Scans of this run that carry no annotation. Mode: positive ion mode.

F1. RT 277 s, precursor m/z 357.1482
vs over 50%: 357.148
w up to 5%: 240.234; 235.767; 229.795; 289.728; 155.966; 204.808; 224.945; 125.832; 104.972

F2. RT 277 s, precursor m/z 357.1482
vs over 50%: 265.241; 339.363
s 20 to 50%: 247.277; 283.291; 311.386; 240.194; 296.322
m 5 to 20%: 312.265; 297.323; 200.192; 340.204; 227.027; 299.362; 321.361; 125.020; 319.336; 123.057; 198.221

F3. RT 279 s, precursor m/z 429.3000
vs over 50%: 371.168
s 20 to 50%: 117.159; 341.084; 411.304
m 5 to 20%: 344.125; 410.336; 412.397; 347.846; 258.250; 351.306; 322.288; 319.012; 271.245; 420.193; 122.022; 131.146
w up to 5%: 397.370; 286.249

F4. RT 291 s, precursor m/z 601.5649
vs over 50%: 301.310
s 20 to 50%: 584.416
m 5 to 20%: 415.403; 583.376
w up to 5%: 486.470; 307.234; 371.426; 496.473; 384.052; 349.869; 484.781; 199.225; 519.414; 367.447; 414.214; 581.966; 543.530; 559.439

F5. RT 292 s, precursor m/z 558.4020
vs over 50%: 541.407; 457.359
m 5 to 20%: 456.668; 540.417; 307.708; 465.934; 448.111; 362.250; 539.759; 500.408; 391.313; 522.488; 498.052; 354.345; 333.169; 353.142; 223.076; 478.207

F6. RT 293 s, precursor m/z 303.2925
vs over 50%: 242.239
s 20 to 50%: 241.237
m 5 to 20%: 240.233; 303.289
w up to 5%: 105.034; 156.033; 296.954; 162.078; 175.888; 103.012

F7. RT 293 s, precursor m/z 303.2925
vs over 50%: 241.257
s 20 to 50%: 242.260
m 5 to 20%: 240.283

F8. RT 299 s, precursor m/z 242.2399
vs over 50%: 213.225
s 20 to 50%: 183.217
m 5 to 20%: 95.097; 165.178; 101.969; 109.072; 99.052; 96.103; 100.021
w up to 5%: 67.078; 83.113; 96.959

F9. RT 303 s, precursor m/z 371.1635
vs over 50%: 259.218; 147.134
s 20 to 50%: 129.107; 311.343; 353.383
m 5 to 20%: 268.316; 227.236; 241.096; 248.982; 85.080; 111.131; 265.271; 282.263; 312.703; 309.263
w up to 5%: 355.394; 228.242; 310.165

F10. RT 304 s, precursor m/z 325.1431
vs over 50%: 263.208
s 20 to 50%: 264.253; 262.219
m 5 to 20%: 142.965; 307.246
w up to 5%: 156.116

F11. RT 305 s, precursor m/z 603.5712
vs over 50%: 302.278; 303.311; 301.318
m 5 to 20%: 323.272; 586.490; 273.225; 283.320; 240.293; 572.271; 421.272
w up to 5%: 492.353; 572.906; 525.092; 133.116; 584.857; 511.338; 415.287; 135.032

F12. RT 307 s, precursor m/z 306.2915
vs over 50%: 288.314; 270.328
s 20 to 50%: 289.263
m 5 to 20%: 274.340; 203.093; 125.160; 264.101; 244.308; 264.925; 186.142; 207.252; 190.209; 204.095
w up to 5%: 160.144; 192.129; 227.267

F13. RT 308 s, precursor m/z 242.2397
vs over 50%: 184.171
m 5 to 20%: 109.014; 183.206; 225.205; 207.160; 95.121
w up to 5%: 185.202

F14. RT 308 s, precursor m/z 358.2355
vs over 50%: 358.236
m 5 to 20%: 358.369
w up to 5%: 357.357; 358.155; 358.300; 358.271

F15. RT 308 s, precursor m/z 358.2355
vs over 50%: 340.402; 247.285
s 20 to 50%: 341.194
m 5 to 20%: 297.304; 294.302; 155.130; 202.197; 284.334; 297.932; 313.369; 270.255; 165.201; 326.277; 317.265
w up to 5%: 233.230; 344.042; 103.143; 199.143

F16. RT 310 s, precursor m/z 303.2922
vs over 50%: 242.239
s 20 to 50%: 241.237; 303.290
m 5 to 20%: 240.233
w up to 5%: 225.020; 156.965; 270.124; 182.157; 294.337; 168.935; 148.944; 91.111; 148.898; 145.897; 104.055; 102.933

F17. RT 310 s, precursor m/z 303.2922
vs over 50%: 241.246
s 20 to 50%: 242.240
m 5 to 20%: 240.279

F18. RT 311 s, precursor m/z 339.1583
vs over 50%: 339.159; 142.939
w up to 5%: 302.285; 303.289; 323.962; 91.055; 265.255

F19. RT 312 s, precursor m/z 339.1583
vs over 50%: 302.267; 142.850
s 20 to 50%: 321.195; 303.244
m 5 to 20%: 265.286; 247.214; 278.207; 277.137; 246.235
w up to 5%: 322.205; 95.109; 279.260; 109.120; 165.146; 268.275; 153.012; 177.025; 168.090

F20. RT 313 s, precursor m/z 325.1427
vs over 50%: 325.143; 142.939
m 5 to 20%: 264.233
w up to 5%: 135.081; 285.274; 154.958; 206.162; 225.127; 126.838; 124.863; 189.771; 208.885; 91.126

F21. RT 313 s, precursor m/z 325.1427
vs over 50%: 264.209; 263.280; 307.281
s 20 to 50%: 142.967
m 5 to 20%: 264.948; 134.970; 279.329; 293.292; 205.081; 281.310
w up to 5%: 182.178; 112.018; 255.168; 181.090; 291.349; 107.097; 248.721; 311.148

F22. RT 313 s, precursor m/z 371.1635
vs over 50%: 310.385; 259.172; 353.374
s 20 to 50%: 147.045; 129.039; 227.218; 228.243; 355.280; 241.232; 111.084; 85.122
m 5 to 20%: 362.813; 354.243; 133.134; 244.266; 283.325; 97.030; 121.144

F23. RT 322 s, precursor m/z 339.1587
vs over 50%: 142.939; 339.159
m 5 to 20%: 302.285; 303.289
w up to 5%: 91.055; 246.200; 142.960

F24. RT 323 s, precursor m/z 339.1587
vs over 50%: 302.340
s 20 to 50%: 303.309; 142.889
m 5 to 20%: 321.301; 278.281; 247.239; 265.233
w up to 5%: 84.059; 281.264; 277.145; 293.329; 125.083; 177.200; 80.994; 141.101; 246.137; 322.320; 255.300

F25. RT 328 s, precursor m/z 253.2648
vs over 50%: 235.246
s 20 to 50%: 217.210; 211.135; 179.172
m 5 to 20%: 127.002; 97.047; 177.116; 83.105; 225.255
w up to 5%: 197.145; 93.005

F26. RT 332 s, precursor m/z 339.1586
vs over 50%: 339.158; 142.939
m 5 to 20%: 302.285
w up to 5%: 303.287; 142.959; 91.055; 246.199; 277.192

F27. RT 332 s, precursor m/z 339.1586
vs over 50%: 142.883; 302.318
s 20 to 50%: 303.300; 321.362
m 5 to 20%: 277.226; 246.244; 322.387; 293.344; 320.280; 279.221; 269.299; 297.051; 212.235
w up to 5%: 121.105; 263.319; 135.172; 181.171; 149.168

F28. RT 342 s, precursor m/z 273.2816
vs over 50%: 242.239
s 20 to 50%: 273.282; 241.236
m 5 to 20%: 256.255
w up to 5%: 255.252

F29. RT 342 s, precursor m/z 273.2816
vs over 50%: 241.289
s 20 to 50%: 255.311
m 5 to 20%: 242.298
w up to 5%: 256.314

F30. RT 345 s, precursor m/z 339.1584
vs over 50%: 339.159
s 20 to 50%: 142.939
w up to 5%: 207.187; 125.108; 302.286; 246.200; 142.918; 91.055

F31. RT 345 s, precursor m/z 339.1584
vs over 50%: 142.874; 207.235
s 20 to 50%: 321.293; 302.263
m 5 to 20%: 125.111; 239.165; 246.176; 247.175; 303.331; 240.182; 322.237; 279.184; 212.239
w up to 5%: 267.306; 165.140; 157.065; 208.167; 213.214

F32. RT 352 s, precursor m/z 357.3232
vs over 50%: 299.258
s 20 to 50%: 339.348; 247.206; 283.256
m 5 to 20%: 338.329; 315.170; 253.274; 227.240; 213.200; 195.165; 109.113
w up to 5%: 321.212; 311.249; 340.267; 298.362; 157.202; 317.025; 282.184

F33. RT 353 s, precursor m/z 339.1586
vs over 50%: 339.159; 142.939
w up to 5%: 246.200; 91.054

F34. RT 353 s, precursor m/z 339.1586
vs over 50%: 142.876
m 5 to 20%: 265.258; 239.235
w up to 5%: 247.273; 283.350; 149.118; 302.223; 95.062; 246.266; 153.093; 123.083; 156.136; 292.281; 307.133; 163.193; 297.171; 84.051; 304.342

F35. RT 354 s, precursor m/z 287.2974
vs over 50%: 287.297; 241.237
s 20 to 50%: 242.240
m 5 to 20%: 240.233

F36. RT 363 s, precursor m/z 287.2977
vs over 50%: 287.297
s 20 to 50%: 242.239; 241.236
w up to 5%: 240.232

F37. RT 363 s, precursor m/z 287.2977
vs over 50%: 224.739; 104.113; 177.193; 205.167
s 20 to 50%: 243.162; 259.267
m 5 to 20%: 249.122; 209.106; 203.141

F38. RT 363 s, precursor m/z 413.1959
vs over 50%: 395.406; 372.312; 293.219
s 20 to 50%: 355.328; 313.213; 263.732; 368.234; 324.821; 283.353; 351.353; 380.818
m 5 to 20%: 203.095; 315.248; 252.113; 161.976; 225.274; 197.163; 185.182

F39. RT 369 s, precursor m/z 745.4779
vs over 50%: 685.523; 686.450
s 20 to 50%: 475.116; 474.123; 535.268; 415.313; 414.207; 687.556; 727.605; 668.581; 413.089; 383.133; 353.170; 702.623
m 5 to 20%: 473.220; 489.121; 261.238; 699.369

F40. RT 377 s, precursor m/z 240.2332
vs over 50%: 222.140; 212.089; 225.175
s 20 to 50%: 183.206; 129.114; 196.084; 151.185; 150.071; 181.218
m 5 to 20%: 133.117; 162.118; 165.978; 223.153; 155.058; 152.110; 100.112
w up to 5%: 204.094

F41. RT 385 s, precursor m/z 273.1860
vs over 50%: 255.212; 241.205
m 5 to 20%: 256.310
w up to 5%: 203.240; 227.225; 188.115; 231.243; 246.243

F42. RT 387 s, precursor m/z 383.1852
vs over 50%: 271.178
m 5 to 20%: 303.349; 365.440; 216.259; 364.403
w up to 5%: 325.395; 337.347; 247.289; 344.393; 107.135; 263.329; 355.427; 277.086; 257.285; 338.206; 183.151; 272.212; 304.157

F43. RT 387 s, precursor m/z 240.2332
vs over 50%: 150.163; 223.174; 167.137; 222.246; 86.120
s 20 to 50%: 164.148; 203.162; 225.058; 100.092; 166.172; 133.127; 181.174; 212.209
m 5 to 20%: 151.837; 135.965; 184.103; 178.032; 134.090

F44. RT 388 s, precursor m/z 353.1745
vs over 50%: 143.003
s 20 to 50%: 336.316
m 5 to 20%: 335.354; 292.355; 334.312; 281.320
w up to 5%: 279.292; 167.206; 280.043; 251.251; 170.140; 171.131; 277.251; 243.148; 218.131; 209.262; 261.232

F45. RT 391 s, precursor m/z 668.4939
vs over 50%: 184.074
s 20 to 50%: 185.078
m 5 to 20%: 186.077; 268.250; 533.972; 607.719
w up to 5%: 450.549; 548.360; 576.748; 334.112

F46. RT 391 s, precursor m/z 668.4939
vs over 50%: 184.027
s 20 to 50%: 302.299
m 5 to 20%: 185.048; 186.119; 650.184; 465.322; 588.398; 361.121; 325.363; 632.527; 412.222; 568.892; 650.997; 553.422; 614.489; 483.246
w up to 5%: 546.859; 539.479

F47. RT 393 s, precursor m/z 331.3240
vs over 50%: 270.271
s 20 to 50%: 269.268; 331.320
m 5 to 20%: 268.265
w up to 5%: 156.963; 270.217

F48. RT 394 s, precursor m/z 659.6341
vs over 50%: 329.321; 330.307; 331.357
s 20 to 50%: 449.334; 469.830
m 5 to 20%: 268.314; 598.591; 441.276; 599.600; 642.407; 566.307; 641.598; 459.348; 577.634; 232.186
w up to 5%: 453.416; 601.306; 616.623

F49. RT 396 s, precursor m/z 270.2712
vs over 50%: 212.163
s 20 to 50%: 241.273; 211.118
m 5 to 20%: 110.113; 137.119; 81.071
w up to 5%: 124.077; 213.075; 109.120; 194.203; 111.118; 57.085; 123.124; 138.007; 240.137; 83.086; 227.258

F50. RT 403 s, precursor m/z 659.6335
vs over 50%: 642.574
s 20 to 50%: 577.309; 331.341; 601.299; 641.699
m 5 to 20%: 449.275; 599.241; 545.221; 600.338; 492.380; 553.683; 603.119; 574.260; 578.496; 471.235; 488.273; 592.235; 623.585

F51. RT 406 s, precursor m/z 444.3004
vs over 50%: 444.303
s 20 to 50%: 169.003; 348.381; 102.971; 432.751; 381.036; 423.817
m 5 to 20%: 184.856; 129.106; 418.812; 275.907; 102.118; 209.118; 346.008; 149.024; 269.741

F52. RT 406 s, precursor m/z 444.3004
vs over 50%: 427.296
s 20 to 50%: 364.407
m 5 to 20%: 426.350; 435.467; 425.492; 365.283; 382.244; 340.418; 315.245; 232.185
w up to 5%: 247.206; 407.262; 391.408; 403.036; 325.324; 123.117; 383.078; 227.286

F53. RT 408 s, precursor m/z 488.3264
vs over 50%: 471.447
s 20 to 50%: 408.392; 470.565
m 5 to 20%: 453.408; 435.384; 362.264; 415.384
w up to 5%: 413.022; 429.365; 240.930; 256.276; 365.416; 335.297; 160.127; 437.156; 460.228; 382.377; 223.256

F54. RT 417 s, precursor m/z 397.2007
vs over 50%: 271.125
m 5 to 20%: 169.093; 388.799; 379.335; 317.306; 380.320
w up to 5%: 142.992; 291.319; 165.115; 258.251; 170.130; 378.449; 240.266; 133.098; 281.212; 352.207; 277.299; 387.840

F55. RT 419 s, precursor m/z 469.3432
vs over 50%: 411.204
s 20 to 50%: 117.039; 410.179
m 5 to 20%: 451.332; 408.208; 452.364; 409.110
w up to 5%: 331.355; 460.899; 450.435; 387.377; 437.457; 329.014; 256.224; 265.286; 213.186; 243.264; 241.073

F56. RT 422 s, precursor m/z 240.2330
vs over 50%: 222.249; 152.157; 181.223; 141.184
s 20 to 50%: 156.107; 194.183; 139.110
m 5 to 20%: 134.114; 234.281; 208.160; 191.140; 198.110; 172.926; 199.187; 212.128

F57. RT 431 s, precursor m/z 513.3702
vs over 50%: 375.354; 455.258
s 20 to 50%: 374.438
m 5 to 20%: 454.231; 495.423; 496.429
w up to 5%: 452.529; 117.076; 453.187

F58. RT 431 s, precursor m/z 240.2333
vs over 50%: 154.163; 133.048; 100.130; 231.005; 163.133; 168.161; 222.208; 152.177; 157.166
s 20 to 50%: 182.147; 181.170; 109.147; 191.098; 169.197; 86.096
m 5 to 20%: 125.115; 139.031; 170.158

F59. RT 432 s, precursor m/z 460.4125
vs over 50%: 341.207; 443.300
s 20 to 50%: 442.310
m 5 to 20%: 159.122; 400.202; 441.344
w up to 5%: 339.413; 419.370; 445.057; 418.038; 425.234; 329.322; 401.320; 312.320; 373.303; 261.937; 354.214; 428.311

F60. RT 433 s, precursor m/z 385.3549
vs over 50%: 268.261
s 20 to 50%: 132.967; 99.997; 162.005; 197.993; 298.118; 205.878; 232.284; 245.096; 329.091; 293.072

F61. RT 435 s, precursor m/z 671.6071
vs over 50%: 556.510
m 5 to 20%: 654.093; 573.488; 404.344; 533.354; 430.366; 345.200; 489.592; 541.914; 403.222; 282.284; 537.604; 451.210; 399.374; 311.170; 523.334
w up to 5%: 554.234; 431.358

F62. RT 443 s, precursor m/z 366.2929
vs over 50%: 274.242
s 20 to 50%: 240.286
m 5 to 20%: 330.365; 91.112; 304.326; 348.372
w up to 5%: 136.042; 347.652; 274.912; 283.352; 320.359; 212.226; 180.155

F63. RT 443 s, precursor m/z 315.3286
vs over 50%: 315.329
s 20 to 50%: 269.268; 270.271
w up to 5%: 268.264; 233.021

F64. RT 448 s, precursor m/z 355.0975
vs over 50%: 156.139
m 5 to 20%: 100.076
w up to 5%: 355.098; 156.117

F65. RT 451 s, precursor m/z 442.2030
vs over 50%: 355.077
s 20 to 50%: 271.197; 315.227; 316.234; 299.168; 397.251
m 5 to 20%: 425.367; 424.428
w up to 5%: 423.465; 268.226; 370.448; 384.348; 369.415; 336.283; 185.021; 133.082; 355.887; 382.277

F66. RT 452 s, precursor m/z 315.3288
vs over 50%: 315.329
m 5 to 20%: 270.271; 269.268
w up to 5%: 268.264

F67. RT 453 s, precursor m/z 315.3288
vs over 50%: 269.306
s 20 to 50%: 270.282
m 5 to 20%: 268.311

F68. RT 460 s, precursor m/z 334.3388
vs over 50%: 91.096; 92.058
m 5 to 20%: 242.301; 302.320
w up to 5%: 303.336; 137.146; 243.179

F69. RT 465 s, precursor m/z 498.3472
vs over 50%: 480.392
s 20 to 50%: 479.387; 184.025
m 5 to 20%: 185.063; 186.145; 478.561
w up to 5%: 105.139; 481.372

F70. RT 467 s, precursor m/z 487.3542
vs over 50%: 346.399
s 20 to 50%: 347.040
m 5 to 20%: 469.299

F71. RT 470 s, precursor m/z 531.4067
vs over 50%: 184.074
s 20 to 50%: 104.107; 185.078
m 5 to 20%: 512.394; 105.111
w up to 5%: 186.078; 347.338; 513.398; 258.111; 453.321; 259.115

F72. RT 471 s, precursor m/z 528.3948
vs over 50%: 510.444
s 20 to 50%: 184.062; 511.451
m 5 to 20%: 509.437

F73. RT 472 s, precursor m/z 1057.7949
vs over 50%: 529.401; 184.074; 104.107
m 5 to 20%: 511.391
w up to 5%: 530.404; 258.111; 346.334; 528.394; 543.417; 125.000

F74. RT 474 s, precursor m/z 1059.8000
vs over 50%: 184.074; 104.107; 530.405
s 20 to 50%: 529.402; 531.408
m 5 to 20%: 185.078; 105.111; 512.394; 511.391; 513.396
w up to 5%: 186.079; 258.111; 125.000; 347.337; 184.050; 346.335; 184.103

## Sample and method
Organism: Homo sapiens
MS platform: LTQ Orbitrap Velos
Run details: strain: HEK293T; time: 48 h; material: cells; treatment: GFP plasmid
Data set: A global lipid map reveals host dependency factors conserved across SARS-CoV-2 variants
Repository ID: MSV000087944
